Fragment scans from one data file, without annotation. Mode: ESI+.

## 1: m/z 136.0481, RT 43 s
136.048 -> I=100

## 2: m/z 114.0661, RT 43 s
114.066 -> I=100, 86.071 -> I=6

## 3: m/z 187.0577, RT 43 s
187.058 -> I=100, 104.992 -> I=76, 169.068 -> I=8, 127.058 -> I=6, 91.037 -> I=4, 97.047 -> I=4

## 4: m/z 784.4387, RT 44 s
256.821 -> I=100, 80.948 -> I=88, 258.818 -> I=66, 198.862 -> I=56, 432.693 -> I=40, 254.824 -> I=36, 82.945 -> I=36, 434.690 -> I=30, 550.608 -> I=30, 196.865 -> I=29, 374.735 -> I=27, 316.776 -> I=24, 372.738 -> I=21, 314.779 -> I=20, 490.652 -> I=20, 200.859 -> I=20, 430.696 -> I=19, 548.610 -> I=19

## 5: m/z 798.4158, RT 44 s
96.922 -> I=100, 80.948 -> I=67, 234.981 -> I=59, 98.919 -> I=43, 350.897 -> I=42, 410.853 -> I=42, 352.895 -> I=40, 191.041 -> I=39, 292.940 -> I=36, 446.972 -> I=35, 256.821 -> I=34, 272.795 -> I=31, 564.585 -> I=30, 446.670 -> I=27, 82.945 -> I=26, 586.728 -> I=22, 448.668 -> I=20, 526.774 -> I=18

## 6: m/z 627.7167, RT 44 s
162.050 -> I=100, 135.003 -> I=35, 160.035 -> I=20, 80.948 -> I=18, 277.967 -> I=15, 164.029 -> I=14, 335.927 -> I=11, 191.040 -> I=9, 279.965 -> I=8, 220.066 -> I=7, 337.924 -> I=6, 136.006 -> I=5, 82.945 -> I=5, 256.821 -> I=5, 254.824 -> I=5, 334.019 -> I=4, 453.840 -> I=4, 134.019 -> I=4

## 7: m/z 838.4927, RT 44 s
135.003 -> I=100, 310.876 -> I=22, 80.948 -> I=22, 256.821 -> I=15, 252.917 -> I=14, 191.040 -> I=14, 162.050 -> I=14, 250.920 -> I=14, 308.879 -> I=13, 258.818 -> I=10, 254.824 -> I=10, 312.872 -> I=9, 96.922 -> I=9, 82.945 -> I=8, 486.748 -> I=7, 150.977 -> I=7, 484.750 -> I=7, 604.661 -> I=7

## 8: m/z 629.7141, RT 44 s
162.050 -> I=100, 164.029 -> I=25, 135.003 -> I=22, 160.034 -> I=17, 277.967 -> I=16, 279.964 -> I=14, 80.948 -> I=14, 335.926 -> I=11, 337.925 -> I=9, 191.041 -> I=7, 254.824 -> I=5, 256.821 -> I=5, 220.067 -> I=5

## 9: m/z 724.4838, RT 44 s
256.821 -> I=100, 80.948 -> I=91, 254.824 -> I=50, 258.818 -> I=43, 198.862 -> I=36, 82.945 -> I=34, 374.735 -> I=32, 372.738 -> I=31, 135.003 -> I=28, 196.865 -> I=26, 490.652 -> I=23, 432.694 -> I=20, 430.697 -> I=16, 191.040 -> I=14, 138.906 -> I=14, 200.859 -> I=12, 162.050 -> I=11, 316.776 -> I=11

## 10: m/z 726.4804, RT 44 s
135.003 -> I=100, 162.050 -> I=53, 80.948 -> I=52, 256.821 -> I=36, 191.040 -> I=31, 258.818 -> I=28, 82.945 -> I=26, 96.922 -> I=23, 198.862 -> I=20, 150.977 -> I=16, 254.824 -> I=14, 196.865 -> I=11, 374.735 -> I=10, 372.738 -> I=10, 160.035 -> I=9, 244.954 -> I=9, 274.965 -> I=9, 104.993 -> I=9

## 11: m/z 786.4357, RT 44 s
258.818 -> I=100, 256.821 -> I=99, 80.948 -> I=92, 198.862 -> I=54, 434.690 -> I=53, 82.945 -> I=50, 432.693 -> I=44, 374.735 -> I=38, 260.815 -> I=36, 316.776 -> I=32, 200.859 -> I=32, 376.732 -> I=31, 254.824 -> I=31, 550.607 -> I=31, 552.604 -> I=30, 196.865 -> I=25, 436.687 -> I=24, 314.779 -> I=19

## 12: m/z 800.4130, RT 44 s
96.922 -> I=100, 98.919 -> I=54, 272.795 -> I=33, 448.667 -> I=28, 80.948 -> I=27, 274.792 -> I=24, 566.581 -> I=23, 256.821 -> I=20, 390.709 -> I=19, 450.664 -> I=18, 564.584 -> I=16, 270.797 -> I=15, 214.836 -> I=14, 258.818 -> I=13, 446.669 -> I=13, 388.711 -> I=12, 254.824 -> I=12, 82.945 -> I=11

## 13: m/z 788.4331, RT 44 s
135.003 -> I=100, 80.948 -> I=80, 162.050 -> I=67, 258.818 -> I=65, 256.821 -> I=54, 82.945 -> I=47, 191.040 -> I=39, 434.691 -> I=34, 96.922 -> I=33, 198.862 -> I=33, 260.815 -> I=26, 552.604 -> I=25, 376.732 -> I=22, 207.014 -> I=20, 200.860 -> I=18, 436.688 -> I=17, 254.824 -> I=16, 316.777 -> I=15

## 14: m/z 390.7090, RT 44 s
135.003 -> I=100, 80.948 -> I=14, 96.922 -> I=12, 191.040 -> I=9, 274.965 -> I=9, 132.987 -> I=7, 162.050 -> I=6, 98.919 -> I=6

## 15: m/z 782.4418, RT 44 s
256.821 -> I=100, 80.948 -> I=93, 254.824 -> I=61, 135.003 -> I=42, 198.862 -> I=42, 196.865 -> I=41, 432.694 -> I=40, 258.818 -> I=38, 548.611 -> I=36, 430.697 -> I=35, 372.738 -> I=32, 314.779 -> I=30, 82.945 -> I=26, 374.735 -> I=26, 162.050 -> I=23, 490.652 -> I=23, 550.607 -> I=18, 316.776 -> I=18

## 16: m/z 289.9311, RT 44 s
174.014 -> I=100, 80.948 -> I=49, 120.003 -> I=35, 135.003 -> I=25, 174.050 -> I=23, 231.973 -> I=12, 150.014 -> I=12, 162.050 -> I=10, 82.945 -> I=9, 200.044 -> I=7, 178.024 -> I=7, 150.977 -> I=5, 87.977 -> I=5, 191.040 -> I=4, 98.919 -> I=4

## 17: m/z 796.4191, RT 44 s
96.922 -> I=100, 350.898 -> I=48, 234.981 -> I=38, 80.948 -> I=36, 272.795 -> I=31, 270.798 -> I=27, 410.855 -> I=26, 98.919 -> I=26, 292.940 -> I=25, 352.896 -> I=24, 446.670 -> I=23, 256.821 -> I=23, 408.857 -> I=20, 562.588 -> I=19, 564.584 -> I=17, 446.974 -> I=17, 388.713 -> I=17, 254.824 -> I=16

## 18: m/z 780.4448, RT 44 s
80.948 -> I=100, 430.698 -> I=38, 226.044 -> I=32, 254.824 -> I=31, 216.075 -> I=24, 274.110 -> I=22, 104.025 -> I=18, 182.903 -> I=17

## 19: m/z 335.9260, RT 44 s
162.050 -> I=100, 160.035 -> I=22, 80.948 -> I=6

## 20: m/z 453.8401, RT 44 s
162.050 -> I=100, 80.948 -> I=23, 160.034 -> I=15, 164.029 -> I=12, 277.967 -> I=9, 337.924 -> I=7, 279.964 -> I=5, 220.910 -> I=5, 220.009 -> I=5, 135.003 -> I=5, 335.927 -> I=5

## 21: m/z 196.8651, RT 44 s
80.948 -> I=100, 179.091 -> I=10

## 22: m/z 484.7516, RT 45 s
135.003 -> I=100, 191.040 -> I=36, 80.948 -> I=19, 250.920 -> I=11, 308.763 -> I=7, 82.945 -> I=7, 308.879 -> I=7, 234.982 -> I=7, 252.918 -> I=7, 310.876 -> I=6, 446.973 -> I=4, 310.760 -> I=4

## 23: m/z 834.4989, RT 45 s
191.040 -> I=100, 80.948 -> I=71, 135.003 -> I=60, 254.823 -> I=27, 308.879 -> I=24, 82.945 -> I=23, 96.922 -> I=23, 256.821 -> I=20, 196.865 -> I=20, 446.973 -> I=19, 250.920 -> I=17, 308.763 -> I=17, 226.045 -> I=17, 366.913 -> I=16, 252.918 -> I=15, 366.723 -> I=14, 310.876 -> I=12, 198.863 -> I=12

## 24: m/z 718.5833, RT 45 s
135.003 -> I=100, 191.040 -> I=32, 80.948 -> I=16, 250.920 -> I=15, 310.876 -> I=15, 308.879 -> I=15, 252.917 -> I=11, 254.824 -> I=9, 256.821 -> I=9, 426.793 -> I=7, 162.050 -> I=7, 191.077 -> I=7, 196.865 -> I=6, 82.945 -> I=6, 484.750 -> I=6, 198.862 -> I=5, 368.834 -> I=5, 96.922 -> I=5

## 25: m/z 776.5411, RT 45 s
254.824 -> I=100, 80.948 -> I=85, 191.040 -> I=76, 428.700 -> I=50, 196.865 -> I=46, 370.740 -> I=32, 135.003 -> I=29, 544.617 -> I=27, 486.658 -> I=24, 312.782 -> I=24, 446.974 -> I=16, 256.821 -> I=15, 602.575 -> I=14, 138.906 -> I=12, 82.945 -> I=11, 308.762 -> I=11, 308.879 -> I=10, 310.876 -> I=9

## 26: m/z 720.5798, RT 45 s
80.948 -> I=100, 254.824 -> I=93, 256.821 -> I=57, 196.865 -> I=48, 191.040 -> I=33, 135.003 -> I=33, 370.741 -> I=26, 488.655 -> I=21, 372.738 -> I=21, 430.697 -> I=16, 198.862 -> I=16, 82.945 -> I=16, 428.700 -> I=14, 312.782 -> I=14, 138.906 -> I=13, 310.760 -> I=11, 368.717 -> I=10, 310.876 -> I=9

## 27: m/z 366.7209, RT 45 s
80.948 -> I=100, 82.945 -> I=29, 135.003 -> I=29, 156.934 -> I=28, 210.989 -> I=27, 308.762 -> I=21, 216.955 -> I=20, 187.079 -> I=12, 250.805 -> I=10, 191.041 -> I=9, 271.011 -> I=8, 228.999 -> I=8, 246.966 -> I=8, 174.945 -> I=6, 203.052 -> I=6, 191.077 -> I=5, 248.805 -> I=4

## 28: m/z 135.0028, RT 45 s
135.003 -> I=100, 62.982 -> I=1, 104.854 -> I=1

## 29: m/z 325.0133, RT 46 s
135.003 -> I=100, 80.948 -> I=40, 282.953 -> I=26, 234.981 -> I=24, 96.922 -> I=19, 82.945 -> I=16, 150.977 -> I=14, 252.980 -> I=9, 304.934 -> I=9, 264.942 -> I=6, 83.878 -> I=6, 286.924 -> I=5, 110.897 -> I=5, 259.102 -> I=5

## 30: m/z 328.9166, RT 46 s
80.948 -> I=100, 234.982 -> I=31, 213.000 -> I=20, 270.959 -> I=10, 96.922 -> I=8, 212.975 -> I=8, 135.003 -> I=7, 292.941 -> I=6, 82.945 -> I=6, 270.934 -> I=5

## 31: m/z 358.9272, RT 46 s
80.948 -> I=100, 87.977 -> I=29, 243.010 -> I=26, 191.040 -> I=13, 135.003 -> I=8

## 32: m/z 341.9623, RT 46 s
226.045 -> I=100, 80.948 -> I=30, 82.945 -> I=24, 176.066 -> I=18, 269.960 -> I=12, 268.958 -> I=10, 161.059 -> I=9, 246.865 -> I=9, 160.201 -> I=9, 169.987 -> I=9, 239.116 -> I=8, 185.837 -> I=8, 56.968 -> I=8

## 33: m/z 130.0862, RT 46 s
130.086 -> I=100, 84.081 -> I=86

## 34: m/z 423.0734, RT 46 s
243.010 -> I=100, 87.977 -> I=72, 80.948 -> I=35, 232.966 -> I=24, 191.040 -> I=21, 226.045 -> I=16, 135.003 -> I=16, 82.945 -> I=12, 233.975 -> I=9, 234.981 -> I=8, 365.107 -> I=7, 200.005 -> I=7, 147.989 -> I=7, 68.043 -> I=6, 316.289 -> I=6, 61.985 -> I=6, 303.041 -> I=6, 149.093 -> I=6

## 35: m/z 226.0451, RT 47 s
226.045 -> I=100, 118.995 -> I=1

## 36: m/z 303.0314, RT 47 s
135.003 -> I=100, 80.948 -> I=95, 244.903 -> I=20, 82.945 -> I=9, 243.004 -> I=5, 87.977 -> I=5, 163.068 -> I=4

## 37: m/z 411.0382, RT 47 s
234.982 -> I=100, 243.010 -> I=91, 87.977 -> I=80, 80.948 -> I=59, 213.000 -> I=49, 411.043 -> I=44, 135.003 -> I=39, 353.013 -> I=26, 231.085 -> I=19, 352.896 -> I=19, 292.940 -> I=16, 113.011 -> I=14, 237.163 -> I=13, 157.809 -> I=12, 92.083 -> I=12, 170.050 -> I=12, 327.287 -> I=12, 300.980 -> I=12

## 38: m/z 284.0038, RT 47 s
226.045 -> I=100, 80.948 -> I=5, 204.063 -> I=5

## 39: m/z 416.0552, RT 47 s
226.045 -> I=100, 234.982 -> I=7

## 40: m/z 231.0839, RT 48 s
231.084 -> I=100, 73.065 -> I=21, 98.975 -> I=20, 116.986 -> I=9, 56.965 -> I=4, 134.997 -> I=3, 82.945 -> I=3, 117.960 -> I=3, 83.022 -> I=3, 189.044 -> I=2, 80.948 -> I=2, 177.007 -> I=2, 206.990 -> I=2, 143.001 -> I=2, 189.008 -> I=2, 158.997 -> I=2, 171.033 -> I=2, 207.018 -> I=2

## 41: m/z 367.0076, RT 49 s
80.948 -> I=100, 210.989 -> I=50, 135.003 -> I=46, 156.934 -> I=41, 216.955 -> I=36, 187.079 -> I=35, 82.945 -> I=35, 308.762 -> I=25, 191.041 -> I=25, 174.944 -> I=13, 228.999 -> I=11, 205.089 -> I=9, 246.966 -> I=9, 203.053 -> I=8, 180.979 -> I=8, 177.025 -> I=7, 250.957 -> I=6, 271.011 -> I=6

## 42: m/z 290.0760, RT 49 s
174.014 -> I=100, 200.044 -> I=65, 80.948 -> I=59, 191.039 -> I=34, 231.972 -> I=12, 182.034 -> I=8, 73.028 -> I=7, 169.986 -> I=6, 219.018 -> I=6, 82.945 -> I=5, 170.034 -> I=5, 120.003 -> I=4, 170.043 -> I=4, 161.028 -> I=4

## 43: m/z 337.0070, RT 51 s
265.015 -> I=100, 80.948 -> I=93, 318.996 -> I=93, 135.003 -> I=87, 216.890 -> I=82, 82.945 -> I=49, 216.956 -> I=45, 164.920 -> I=35, 246.975 -> I=32, 337.009 -> I=31, 289.770 -> I=27, 103.131 -> I=25, 318.869 -> I=25, 68.068 -> I=23, 156.934 -> I=23, 58.048 -> I=22, 278.760 -> I=20

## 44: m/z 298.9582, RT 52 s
80.948 -> I=100, 135.003 -> I=82, 298.958 -> I=27, 281.051 -> I=14, 226.937 -> I=11, 280.992 -> I=7, 243.004 -> I=5, 283.031 -> I=5, 178.965 -> I=4

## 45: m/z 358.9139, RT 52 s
135.003 -> I=100, 80.948 -> I=36, 298.958 -> I=22, 82.945 -> I=19, 91.058 -> I=17, 184.889 -> I=14, 73.047 -> I=14, 300.957 -> I=13, 103.941 -> I=8, 289.004 -> I=7, 245.837 -> I=7, 98.062 -> I=6

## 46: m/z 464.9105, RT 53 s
386.990 -> I=100, 80.948 -> I=95, 82.945 -> I=74, 444.947 -> I=65, 135.003 -> I=57, 404.954 -> I=54, 314.968 -> I=44, 406.951 -> I=44, 312.067 -> I=40, 368.977 -> I=36, 119.039 -> I=36, 58.919 -> I=36, 353.013 -> I=35, 51.916 -> I=34, 140.047 -> I=33, 65.971 -> I=33, 62.965 -> I=32, 64.074 -> I=32

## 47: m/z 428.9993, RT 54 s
80.948 -> I=100, 359.028 -> I=81, 356.978 -> I=49, 314.968 -> I=39, 386.989 -> I=38, 428.999 -> I=33, 73.047 -> I=32, 284.957 -> I=26, 91.057 -> I=23, 135.003 -> I=19, 164.920 -> I=19, 82.945 -> I=18, 167.055 -> I=18, 86.058 -> I=17, 401.965 -> I=16

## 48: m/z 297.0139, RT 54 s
243.004 -> I=100, 176.969 -> I=72, 261.014 -> I=42, 236.991 -> I=39, 269.020 -> I=38, 281.051 -> I=26, 297.013 -> I=25, 224.993 -> I=25, 283.031 -> I=18, 287.031 -> I=13, 80.948 -> I=9, 98.975 -> I=9, 206.982 -> I=9, 188.969 -> I=9, 100.991 -> I=7, 148.974 -> I=6, 265.020 -> I=6, 218.980 -> I=6

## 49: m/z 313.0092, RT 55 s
156.934 -> I=100, 216.955 -> I=92, 203.053 -> I=75, 176.066 -> I=67, 80.948 -> I=65, 100.991 -> I=54, 160.092 -> I=34, 174.945 -> I=33, 163.028 -> I=30, 165.008 -> I=30, 82.945 -> I=25, 258.998 -> I=25, 226.938 -> I=24, 313.008 -> I=24, 135.003 -> I=23, 240.989 -> I=22, 215.008 -> I=21, 196.999 -> I=20

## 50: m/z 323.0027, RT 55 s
135.003 -> I=100, 280.992 -> I=17, 280.942 -> I=8, 80.948 -> I=7, 323.003 -> I=6, 298.952 -> I=6, 286.923 -> I=6, 208.921 -> I=4, 164.921 -> I=4

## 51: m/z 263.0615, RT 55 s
221.034 -> I=100, 161.030 -> I=80, 143.019 -> I=75, 203.040 -> I=67, 239.044 -> I=45, 104.992 -> I=45, 203.023 -> I=27, 98.975 -> I=23, 208.920 -> I=18, 190.910 -> I=15, 82.945 -> I=14, 226.931 -> I=13, 155.002 -> I=10, 80.948 -> I=8, 216.970 -> I=8, 116.986 -> I=7, 172.944 -> I=6, 98.919 -> I=6

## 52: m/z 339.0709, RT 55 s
158.997 -> I=100, 80.948 -> I=40, 219.018 -> I=36, 279.039 -> I=30, 177.007 -> I=24, 98.975 -> I=21, 164.921 -> I=20, 219.030 -> I=19, 135.003 -> I=18, 280.963 -> I=14, 226.001 -> I=10, 127.875 -> I=10, 75.872 -> I=9, 181.075 -> I=9

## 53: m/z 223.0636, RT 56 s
223.064 -> I=100, 207.032 -> I=18, 164.921 -> I=12, 209.012 -> I=4, 164.930 -> I=3, 73.047 -> I=2, 122.027 -> I=2, 102.968 -> I=2, 91.057 -> I=2, 120.979 -> I=2, 98.975 -> I=1, 82.945 -> I=1, 116.986 -> I=1, 138.990 -> I=1, 181.000 -> I=1, 162.990 -> I=1, 169.001 -> I=1, 183.981 -> I=1

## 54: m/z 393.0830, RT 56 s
375.011 -> I=100, 393.083 -> I=70, 243.004 -> I=68, 350.015 -> I=49, 332.006 -> I=37, 224.994 -> I=20, 268.958 -> I=18, 246.976 -> I=13, 324.995 -> I=13, 266.986 -> I=12, 261.720 -> I=11, 261.015 -> I=11, 275.320 -> I=11, 385.352 -> I=11, 138.037 -> I=10, 262.974 -> I=10, 64.018 -> I=10

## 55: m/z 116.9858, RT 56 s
98.975 -> I=100, 116.986 -> I=55, 56.965 -> I=18

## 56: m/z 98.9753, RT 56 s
98.975 -> I=100, 56.965 -> I=26, 81.070 -> I=3

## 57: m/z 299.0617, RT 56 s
299.062 -> I=100, 80.948 -> I=79, 135.003 -> I=61, 178.965 -> I=20, 281.051 -> I=18, 238.986 -> I=11, 226.937 -> I=8, 283.031 -> I=5, 280.992 -> I=5, 150.969 -> I=4, 132.959 -> I=3

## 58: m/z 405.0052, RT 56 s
135.003 -> I=100, 176.066 -> I=75, 194.022 -> I=69, 323.003 -> I=36, 344.985 -> I=34, 332.935 -> I=24, 280.992 -> I=23, 80.948 -> I=21, 386.990 -> I=19, 314.966 -> I=15, 250.982 -> I=14, 214.863 -> I=13, 289.041 -> I=11, 232.971 -> I=11, 80.001 -> I=11, 224.852 -> I=11, 314.271 -> I=10, 90.044 -> I=9

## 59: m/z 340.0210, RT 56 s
80.948 -> I=100, 176.066 -> I=75, 340.021 -> I=74, 135.003 -> I=49, 300.073 -> I=15, 282.063 -> I=15, 82.945 -> I=10, 322.057 -> I=7, 158.996 -> I=7, 50.076 -> I=7, 303.013 -> I=6

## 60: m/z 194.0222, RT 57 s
194.022 -> I=100, 169.036 -> I=2, 170.944 -> I=1, 98.976 -> I=1, 151.937 -> I=1, 136.037 -> I=1, 86.097 -> I=1
